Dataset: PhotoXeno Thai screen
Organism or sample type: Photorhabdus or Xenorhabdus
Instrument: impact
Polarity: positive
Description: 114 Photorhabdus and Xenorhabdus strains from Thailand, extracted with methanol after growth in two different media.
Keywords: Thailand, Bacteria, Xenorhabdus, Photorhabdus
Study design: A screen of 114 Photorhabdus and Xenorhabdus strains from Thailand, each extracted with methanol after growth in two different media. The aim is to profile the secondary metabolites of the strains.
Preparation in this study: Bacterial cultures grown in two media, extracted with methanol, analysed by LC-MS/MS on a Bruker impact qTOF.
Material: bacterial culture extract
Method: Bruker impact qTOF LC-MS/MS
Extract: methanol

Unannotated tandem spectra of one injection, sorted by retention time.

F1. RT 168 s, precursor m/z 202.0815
Mass;Relative intensity
103.0534;41
115.0533;155
116.0610;43
117.0564;1000
118.0641;741
119.0683;67
127.0530;38
128.0612;405
129.0692;689
130.0650;434
131.0683;46
132.0448;36
132.0800;168
142.0645;123
143.0723;347
144.0755;53
146.0593;290
154.0656;98
155.0694;76
156.0802;756
157.0874;157
158.0962;138
184.0756;117

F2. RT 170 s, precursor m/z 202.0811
Mass;Relative intensity
115.0533;161
117.0566;1000
118.0641;684
119.0678;62
127.0532;45
128.0614;417
129.0689;576
130.0647;398
131.0684;48
132.0436;57
132.0803;104
142.0643;137
143.0726;338
144.0762;40
146.0596;225
154.0647;100
155.0626;81
156.0805;655
157.0870;167
158.0957;130
184.0750;77

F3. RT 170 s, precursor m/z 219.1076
Mass;Relative intensity
103.0533;31
106.0643;32
115.0533;110
117.0565;866
118.0641;736
119.0674;56
127.0534;31
128.0612;258
129.0692;549
130.0649;492
131.0712;121
132.0438;48
132.0800;232
142.0646;88
143.0724;347
144.0800;323
145.0849;30
146.0595;508
146.0959;174
147.0631;49
154.0647;57
155.0701;50
156.0802;1000
157.0863;194
158.0960;296
159.0996;33
173.1073;41
174.0910;65
184.0755;203
202.0861;230

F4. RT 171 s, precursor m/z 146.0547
Mass;Relative intensity
95.0486;114
95.9913;119
98.0127;106
101.0426;43
101.9306;62
101.9962;79
102.0344;54
102.9299;70
103.0531;336
104.0511;92
105.0312;81
105.0765;49
106.0647;585
107.0673;87
112.9678;79
113.0040;46
115.0538;669
115.0766;60
116.0526;57
117.0565;870
118.0643;629
120.0791;103
121.0267;184
122.0596;312
127.0506;95
128.0491;255
129.0709;70
130.0647;1000
131.0702;426
132.0765;125
133.0303;46
133.0487;51
133.8758;38
142.0644;201
143.0726;382
144.0798;358

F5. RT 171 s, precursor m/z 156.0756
Mass;Relative intensity
95.0492;31
100.9919;34
101.0377;34
102.0453;86
103.0531;130
104.0478;63
106.9906;34
114.0475;31
115.0530;318
116.9748;45
117.0564;616
126.0476;32
127.0542;226
128.0612;1000
129.0687;370
130.0643;342
131.0708;37
132.0807;47
133.0767;36
140.0518;47
141.0592;41
141.0912;32
142.0639;110
143.0728;663
144.0749;54
145.0655;34
154.0643;287

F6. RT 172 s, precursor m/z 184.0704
Mass;Relative intensity
95.0600;239
95.9744;183
96.0797;143
97.0650;130
97.9685;1000
100.9299;302
102.0006;120
110.0575;116
115.0527;977
116.0544;110
117.0568;562
117.9326;256
118.9412;216
119.0006;179
120.9530;110
126.9395;106
126.9709;103
127.0512;103
127.9800;116
128.0614;744
128.9395;276
129.0701;701
137.1064;126
139.0520;309
140.0531;136
142.0683;143
145.9895;106
152.9894;103
153.0738;103
154.0635;588
155.0600;249
155.0703;186
156.0807;389
166.0638;349
170.0650;113
184.0744;229

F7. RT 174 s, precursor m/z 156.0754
Mass;Relative intensity
103.0540;172
105.0430;38
114.0436;49
115.0541;266
116.0503;69
116.9770;31
117.0565;539
118.0651;51
126.0466;45
127.0536;203
128.0611;1000
129.0674;314
130.0650;519
130.0862;39
131.0689;45
131.0863;86
133.0323;33
139.0545;33
141.0563;106
142.0651;77
143.0727;617
144.0761;173
145.0625;54
153.1319;41
154.0646;243

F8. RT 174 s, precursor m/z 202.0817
Mass;Relative intensity
115.0534;171
116.0595;34
117.0564;1000
118.0640;722
119.0672;79
127.0529;57
128.0610;380
129.0692;551
130.0648;426
131.0688;55
132.0432;51
132.0802;109
142.0644;134
143.0723;374
144.0755;50
146.0597;216
147.0633;31
154.0645;109
155.0667;34
156.0803;667
157.0867;138
158.0962;132
184.0760;69

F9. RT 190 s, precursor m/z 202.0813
Mass;Relative intensity
97.9685;42
103.0541;53
114.0436;32
115.0531;159
116.0587;66
117.0566;1000
118.0634;491
119.0669;64
127.0525;99
128.0616;381
129.0693;453
130.0640;357
131.0662;52
132.0439;87
132.0795;145
133.0837;41
134.9788;46
142.0437;40
142.0649;105
143.0726;258
145.0629;35
146.0606;215
147.0672;33
154.0642;92
155.0637;46
156.0799;530
157.0856;169
158.0955;114
184.0762;117
185.0798;43
189.0694;60
190.0777;157
191.0824;33
202.0779;145

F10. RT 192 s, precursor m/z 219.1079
Mass;Relative intensity
106.0642;76
115.0536;123
117.0564;881
118.0641;595
119.0666;40
127.0538;33
128.0614;223
129.0693;581
130.0648;532
131.0714;228
132.0436;51
132.0795;231
133.0827;49
142.0641;97
143.0726;317
144.0799;392
145.0841;46
146.0597;388
146.0957;476
147.0632;32
147.0988;38
154.0647;48
155.0663;34
156.0803;1000
157.0860;130
158.0959;243
173.1076;78
174.0921;40
184.0750;143
185.0792;31
189.0697;41
191.0856;185
192.0914;68
202.0863;205

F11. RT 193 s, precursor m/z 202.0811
Mass;Relative intensity
103.0530;43
115.0539;164
116.0468;40
117.0565;1000
118.0638;703
119.0667;54
125.0224;54
127.0537;180
128.0607;386
129.0693;630
130.0652;418
131.0679;41
132.0437;66
132.0802;96
140.0455;46
142.0635;131
143.0715;291
144.0790;48
145.0643;34
146.0591;176
147.0643;37
154.0647;79
155.0608;132
156.0810;604
157.0879;137
158.0958;160
166.0631;41
178.0756;35
184.0739;112
189.0697;74
190.0770;107
191.0855;41
202.0794;76

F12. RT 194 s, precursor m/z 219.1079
Mass;Relative intensity
106.0635;83
115.0531;79
117.0564;845
118.0642;622
119.0680;48
127.0533;52
128.0615;271
129.0693;553
130.0651;526
131.0717;207
132.0439;46
132.0799;246
142.0646;106
143.0725;283
144.0799;388
145.0845;53
146.0597;390
146.0960;412
147.0985;45
154.0646;53
155.0607;59
156.0802;1000
157.0862;133
158.0962;279
173.1072;75
184.0755;185
185.0792;36
191.0855;135
192.0916;48
202.0857;188

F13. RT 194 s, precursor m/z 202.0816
Mass;Relative intensity
95.0463;35
103.0528;41
104.0490;32
114.0455;30
115.0534;249
116.0589;35
117.0567;1000
118.0636;602
119.0660;46
127.0525;54
128.0615;469
129.0692;571
130.0650;373
131.0675;48
132.0444;76
132.0796;93
140.0474;43
142.0648;106
143.0722;374
146.0597;173
154.0645;107
155.0654;38
156.0806;629
157.0867;166
158.0963;96
178.0785;46
184.0768;73
189.0691;54
190.0773;46
202.0789;85

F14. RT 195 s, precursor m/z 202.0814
Mass;Relative intensity
103.0540;30
115.0534;146
116.0479;52
117.0564;1000
118.0638;522
119.0677;71
127.0535;71
128.0617;354
129.0692;694
130.0650;385
131.0681;39
132.0438;83
132.0801;131
134.0263;34
140.0485;31
141.0589;31
142.0648;130
143.0720;313
144.0754;35
145.0638;31
146.0590;177
154.0645;65
155.0632;62
156.0808;642
157.0868;139
158.0949;111
166.0642;44
184.0755;111
189.0703;37
192.0921;32

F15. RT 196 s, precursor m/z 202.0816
Mass;Relative intensity
103.0530;67
115.0537;168
116.0579;54
117.0565;1000
118.0642;583
119.0677;73
127.0542;52
128.0618;366
129.0693;551
130.0648;456
131.0678;38
132.0436;40
132.0805;96
142.0650;175
143.0728;282
146.0596;235
147.0616;33
154.0649;122
155.0628;103
156.0797;593
157.0866;94
158.0953;105
165.0687;35
166.0644;31
184.0750;52
189.0700;37
190.0763;46
202.0784;93

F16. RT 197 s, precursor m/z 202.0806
Mass;Relative intensity
95.0473;32
103.0540;45
115.0536;195
116.0613;44
117.0567;1000
118.0639;556
119.0677;61
127.0543;77
128.0617;479
129.0690;564
130.0667;326
131.0685;41
132.0439;69
132.0800;117
140.0477;34
141.0559;42
142.0649;110
143.0723;242
144.0756;32
146.0592;283
154.0645;69
155.0709;86
156.0806;830
157.0875;195
158.0951;169
184.0752;87
190.0794;33
202.0790;74

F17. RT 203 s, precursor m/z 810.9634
Mass;Relative intensity
126.0544;55
128.0698;73
138.0550;181
168.0654;169
170.0812;349
171.0854;37
186.0754;37
188.0914;1000
189.0946;80
204.0870;126
218.0664;129
236.0770;31
405.1511;96
421.1447;184
422.1476;35
423.1592;71
608.2297;307
609.2308;100
810.9678;32

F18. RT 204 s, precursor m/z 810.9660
Mass;Relative intensity
126.0543;69
128.0699;99
138.0546;228
168.0655;171
170.0809;420
171.0845;38
186.0760;33
188.0916;1000
189.0951;78
204.0863;151
218.0659;141
236.0767;41
405.1499;91
421.1454;230
422.1483;33
423.1616;83
608.2286;395
609.2324;101
810.9742;46

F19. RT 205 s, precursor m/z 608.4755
Mass;Relative intensity
126.0534;102
128.0700;132
138.0543;694
139.0578;58
146.0814;41
168.0656;280
169.0691;47
170.0812;553
186.0757;40
188.0919;1000
189.0941;70
204.0869;131
218.0663;189
236.0764;60
405.1497;107
406.1553;30
421.1446;196
423.1598;82
608.4840;175

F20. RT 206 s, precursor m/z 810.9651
Mass;Relative intensity
126.0542;57
128.0701;72
138.0544;245
168.0658;173
170.0813;409
171.0844;36
186.0757;41
188.0918;1000
189.0948;89
204.0864;132
218.0662;141
236.0768;40
405.1504;109
421.1453;215
422.1503;42
423.1603;83
608.2292;344
609.2326;108
810.9708;35

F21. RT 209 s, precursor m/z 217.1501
Mass;Relative intensity
103.0510;71
105.0309;36
106.0631;55
114.0460;46
115.0535;54
116.0520;38
117.0550;142
118.0637;198
118.0848;194
120.0451;40
128.0592;78
129.0680;89
130.0069;51
130.0637;218
132.0786;80
133.0789;50
134.9544;74
142.0395;57
143.0732;87
144.0798;139
146.0607;53
146.0944;83
156.0820;136
157.0751;40
158.0962;56
159.1044;36
160.0741;79
161.1051;91
165.0703;92
174.0666;36
184.0750;54
189.0694;193
190.0774;160
191.0851;1000
192.0911;354
195.0780;41

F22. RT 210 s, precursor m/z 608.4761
Mass;Relative intensity
110.0594;37
126.0548;89
128.0696;141
138.0552;443
139.0565;42
146.0799;82
168.0659;254
170.0816;510
171.0840;62
186.0761;61
188.0917;1000
189.0948;94
200.0535;31
204.0880;124
218.0663;181
236.0759;67
279.1378;50
387.1385;30
398.1560;36
405.1505;99
406.1537;35
421.1434;224
422.1469;33
423.1656;75
608.4803;194

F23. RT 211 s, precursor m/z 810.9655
Mass;Relative intensity
126.0544;58
128.0695;81
138.0545;235
146.0811;31
168.0656;178
170.0813;430
171.0854;36
186.0760;38
188.0917;1000
189.0956;89
204.0863;128
218.0659;149
236.0761;45
387.1400;31
405.1500;108
421.1450;214
422.1477;47
423.1619;90
608.2291;402
609.2327;106
810.9736;41

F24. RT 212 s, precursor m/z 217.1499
Mass;Relative intensity
101.0188;48
105.0679;63
109.0640;42
112.0190;44
113.0025;42
115.0536;146
117.0573;180
118.0632;138
118.0851;78
119.0683;60
125.0462;55
128.0608;100
129.0677;172
130.0305;44
130.0653;133
131.0728;60
132.0441;66
132.0777;69
134.0819;64
134.9776;48
142.0687;49
143.0725;101
144.0784;131
146.0590;96
156.0796;175
157.0754;42
159.0939;53
165.0703;168
184.0747;89
184.9394;56
189.0711;131
190.0770;177
191.0852;1000
192.0933;376
202.0792;50
212.0869;44

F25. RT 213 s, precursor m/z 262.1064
Mass;Relative intensity
98.0590;51
100.1107;1000
101.1137;114
116.0689;38
120.0798;101
130.0650;36
130.0853;31
170.0596;36
191.0841;146
192.0919;115
203.0834;40
213.1014;55
220.0881;81

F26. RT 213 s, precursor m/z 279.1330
Mass;Relative intensity
98.0949;35
103.0201;289
105.0330;66
112.0742;39
115.0533;80
126.0902;30
130.0854;164
132.1008;42
142.0415;32
144.1010;179
155.0596;39
160.0766;75
190.0778;71
191.0857;592
192.0932;1000
193.0970;127
202.0781;222
203.0850;246
204.0927;134
205.1008;164
216.1055;72
219.0803;70
220.0883;995
221.0921;166
231.0813;32
235.1120;76
262.1119;33

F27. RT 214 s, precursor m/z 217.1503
Mass;Relative intensity
105.0434;37
112.0790;44
115.0546;150
117.0553;131
118.0623;70
118.0840;144
120.0435;38
128.0631;51
129.0695;78
130.0653;86
132.0694;40
132.0816;84
133.0754;38
134.0592;43
140.0360;43
142.0327;39
143.0716;96
144.0800;39
145.0762;45
146.0598;150
146.0988;60
147.0684;39
156.0795;106
160.0733;43
165.0702;118
166.0746;49
184.0777;57
189.0703;84
190.0748;110
191.0849;1000
191.1088;43
192.0924;350
193.0968;47
202.0831;55
203.0827;46
217.1488;40

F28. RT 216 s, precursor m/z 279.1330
Mass;Relative intensity
98.0954;61
103.0201;579
104.0236;31
105.0328;79
112.0744;88
115.0530;71
116.0337;39
120.0467;42
126.0912;40
129.0699;31
130.0856;335
132.1010;69
142.0413;46
144.1014;336
145.1040;32
146.0995;32
148.0418;71
155.0596;46
158.0998;34
160.0772;75
168.1025;62
190.0777;70
191.0852;484
192.0931;933
193.0964;153
202.0775;212
203.0853;315
204.0923;145
205.1009;142
216.1049;132
219.0806;81
220.0882;1000
221.0917;177
233.1324;34
235.1115;70
262.1107;98

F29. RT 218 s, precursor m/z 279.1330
Mass;Relative intensity
98.0954;82
103.0201;824
104.0231;40
104.0522;78
105.0166;41
105.0342;64
112.0748;134
115.0535;61
116.0335;48
120.0465;67
126.0909;59
130.0856;542
132.1012;116
140.1075;40
144.1012;516
146.0992;66
148.0415;102
155.0600;50
158.1003;40
160.0778;66
168.1019;56
190.0773;77
191.0852;501
192.0929;869
193.0966;157
202.0778;178
203.0847;268
204.0921;142
205.1005;147
216.1052;185
219.0806;85
220.0882;1000
221.0914;125
233.1316;69
235.1112;61
262.1112;125

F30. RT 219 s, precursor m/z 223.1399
Mass;Relative intensity
95.0578;40
97.9676;36
103.0536;75
105.0436;32
105.0691;1000
106.0715;65
107.0477;31
117.0563;33
118.0642;46
118.9400;50
119.0475;30
122.0951;128
124.0746;37
130.0662;61
132.0467;35
132.0791;62
134.0962;32
134.9556;100
144.0790;30
146.0606;68
146.0946;39
150.0904;57
156.0807;44
165.0693;65
189.0667;40
190.0792;35
191.0864;318
192.0922;193

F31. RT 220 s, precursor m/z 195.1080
Mass;Relative intensity
98.0587;108
100.0747;47
105.0684;56
107.0490;327
107.0694;50
108.0458;52
108.0796;57
109.0739;61
115.0507;46
120.0782;97
121.0758;152
122.0591;187
122.0819;152
124.1111;130
126.0907;171
132.0657;45
134.0840;74
135.0440;159
135.0916;768
136.0986;1000
137.1052;52
147.0906;110
148.0985;45
149.1070;936
150.1133;468
151.1208;70
153.0666;51
154.0839;166
165.0663;69
166.0745;54
177.1020;210
177.8998;96
189.0723;92
190.0788;71
191.0845;131
192.0938;120

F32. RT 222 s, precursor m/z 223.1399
Mass;Relative intensity
102.0540;119
103.0528;117
105.0691;1000
106.0724;65
115.0535;87
119.0487;57
120.0803;37
122.0955;84
128.0625;45
129.0692;175
130.0659;37
132.0800;131
133.0649;156
136.0744;37
146.0961;43
150.0914;78
157.0680;35
189.0706;63
190.0762;34
191.0849;291
192.0903;72

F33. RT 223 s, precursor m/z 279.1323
Mass;Relative intensity
103.0203;475
104.0517;103
105.0338;63
112.0751;56
115.0539;71
116.0331;32
120.0469;44
126.0906;35
130.0857;296
132.1006;69
142.0405;39
144.1015;319
146.0988;46
148.0416;52
158.0999;31
160.0770;80
165.0695;34
178.0777;36
190.0776;73
191.0855;582
192.0929;928
193.0968;140
202.0775;202
203.0850;292
204.0921;122
205.1009;142
216.1049;100
219.0810;79
220.0880;1000
221.0926;157
233.1318;32
235.1110;59
262.1106;67

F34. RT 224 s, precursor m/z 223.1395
Mass;Relative intensity
102.0537;123
103.0543;56
105.0688;1000
106.0720;125
115.0531;50
117.0571;49
119.0496;37
120.0792;38
122.0960;116
128.0612;43
129.0684;235
132.0799;157
133.0645;177
134.9555;41
144.0791;40
146.0603;35
150.0906;97
191.0850;179
192.0913;81

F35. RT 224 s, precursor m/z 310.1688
Mass;Relative intensity
95.0593;129
98.0953;153
100.0209;89
105.0676;111
107.0491;142
114.0901;148
120.0796;488
126.0547;98
128.0627;113
130.0480;89
130.0659;98
130.0862;92
131.0491;137
133.0733;95
134.0246;145
134.0936;97
135.0509;106
136.9755;98
144.0825;127
149.0695;98
151.0737;127
153.0997;127
158.0962;166
160.0754;126
160.1116;116
168.0807;122
183.0598;90
183.1111;140
184.0611;98
214.0843;103
229.0610;98
229.0957;103
247.1379;122
265.1542;93
266.1474;465
310.1734;1000

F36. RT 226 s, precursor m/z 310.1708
Mass;Relative intensity
97.0276;61
103.0551;67
105.0685;157
107.0489;83
110.0712;138
112.0854;113
114.0532;76
115.0524;130
116.0141;60
120.0796;182
129.0702;57
131.0484;137
133.0314;139
134.0284;200
136.9739;77
138.0549;61
144.0809;84
149.0722;72
157.0648;70
157.0859;72
158.0963;218
160.0788;71
174.0914;68
182.0888;60
183.1125;90
188.0686;68
192.0948;61
212.1169;70
225.1064;57
231.1114;88
237.1008;61
247.1427;75
266.1479;145
267.1485;64
292.1636;133
310.1739;1000

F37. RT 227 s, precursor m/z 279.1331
Mass;Relative intensity
98.0220;39
98.0959;44
103.0201;726
104.0519;115
105.0154;41
105.0338;51
112.0748;124
115.0534;76
116.0340;58
120.0470;52
126.0904;57
130.0851;485
132.1012;156
140.1060;40
142.0404;57
144.1014;530
146.0994;58
148.0420;72
160.0781;87
168.1014;73
190.0778;68
191.0854;499
192.0930;901
193.0963;148
202.0780;205
203.0849;293
204.0916;124
205.1001;154
216.1052;188
219.0808;96
220.0882;1000
221.0914;154
233.1326;46
235.1114;81
262.1107;115
279.1360;37

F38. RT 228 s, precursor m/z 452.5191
Mass;Relative intensity
104.0518;126
116.0696;78
128.1067;346
132.1011;140
139.0861;76
150.0576;76
156.1010;172
160.0772;59
174.1128;418
187.1082;297
205.0980;52
229.1202;63
245.0435;50
262.1132;126
277.1174;108
279.1369;877
280.1403;94
281.0980;342
303.1002;74
327.0682;283
359.1349;49
366.2012;60
390.8244;59
391.1559;64
422.8402;62
423.1692;58
423.8393;61
429.1825;47
437.1939;49
439.1129;68
447.5169;68
450.1499;70
450.2375;48
452.5226;1000

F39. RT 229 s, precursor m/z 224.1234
Mass;Relative intensity
96.0443;37
97.9898;77
102.0538;603
103.0535;182
105.0342;39
105.0686;934
106.0686;40
107.0489;68
110.0701;40
111.0920;40
114.0908;45
115.0534;243
117.0595;73
118.0625;40
119.0581;38
120.0790;98
122.0957;104
128.0623;199
129.0691;1000
130.0732;111
132.0802;591
133.0649;392
134.9561;59
136.0968;36
150.0909;391
155.0602;105
159.0915;36
165.0690;53
165.1393;40
174.0912;43
189.0691;87
190.0758;41
191.0844;141
192.0910;102
193.0933;37
206.1165;68

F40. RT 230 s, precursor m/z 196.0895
Mass;Relative intensity
95.0682;230
96.0422;224
96.0800;775
98.0593;837
100.0743;271
103.0527;658
105.0333;199
106.0661;265
107.0489;990
107.0624;250
108.0799;255
110.0596;413
118.9194;204
120.0439;250
121.0747;326
122.0590;469
124.1135;648
126.0896;1000
127.0942;602
128.0621;230
135.0440;658
136.0977;525
138.0532;230
141.1399;281
149.0685;245
149.0847;230
152.0703;750
152.0919;204
154.0186;209
154.0735;827
165.0679;271
169.1330;750
177.0759;214
191.0854;597
192.0908;373
193.1690;265
